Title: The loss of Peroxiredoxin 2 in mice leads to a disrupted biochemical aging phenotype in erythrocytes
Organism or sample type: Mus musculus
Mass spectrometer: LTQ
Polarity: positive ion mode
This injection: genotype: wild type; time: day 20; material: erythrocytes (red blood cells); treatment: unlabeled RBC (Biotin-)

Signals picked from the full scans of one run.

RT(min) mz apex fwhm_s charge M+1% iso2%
0.91 160.1 2.3e6 2 1 9 1
1.00 219.1 8.9e4 2 1 13 -
1.02 118.1 2.1e5 2 - - -
1.06 204.1 6.6e6 2 1 10 1
1.09 338.8 3.0e5 1 1 23 -
1.10 170.1 1.1e7 2 1 9 1
1.10 348.1 1.4e6 2 1 14 3
1.13 153.1 3.6e7 2 1 6 4
1.13 304.7 9.1e5 2 1 18 -
1.13 304.0 2.9e5 3 - - -
1.14 338.1 4.0e5 2 1 12 10
1.14 546.8 9.0e4 2 1 14 11
1.14 150.1 5.4e5 2 - - -
1.14 151.2 1.8e5 3 - - -
1.16 308.1 1.3e7 1 1 13 6
1.16 614.8 9.8e5 1 1 22 14
1.16 114.1 2.5e5 2 - - -
1.16 922.8 9.4e4 1 - - -
1.17 123.1 2.8e6 1 1 7 1
1.17 292.1 8.5e4 1 1 16 -
1.18 137.1 8.4e5 2 1 8 -
1.18 443.6 8.3e4 2 1 20 -
1.24 664.0 5.2e5 2 1 27 7
1.26 262.2 3.9e5 2 1 14 3
1.26 383.2 1.1e5 2 1 19 9
1.27 202.2 3.4e5 2 1 15 -
1.30 124.1 9.4e5 3 1 5 3
1.30 138.9 2.7e5 2 1 9 -
1.30 290.1 1.0e5 2 1 18 -
1.30 129.1 9.7e4 3 - - -
1.31 107.1 4.6e5 2 1 6 -
1.32 130.1 2.1e5 2 1 14 -
1.32 147.0 1.6e5 2 - - -
1.35 186.1 1.2e7 2 1 9 1
1.35 705.1 1.3e5 2 - - -
1.35 370.8 1.1e5 2 1 25 -
1.35 307.2 1.7e7 2 1 13 1
1.35 613.2 6.0e6 2 1 30 14
1.35 919.5 2.4e5 2 1 71 23
1.36 182.1 1.4e5 2 - - -
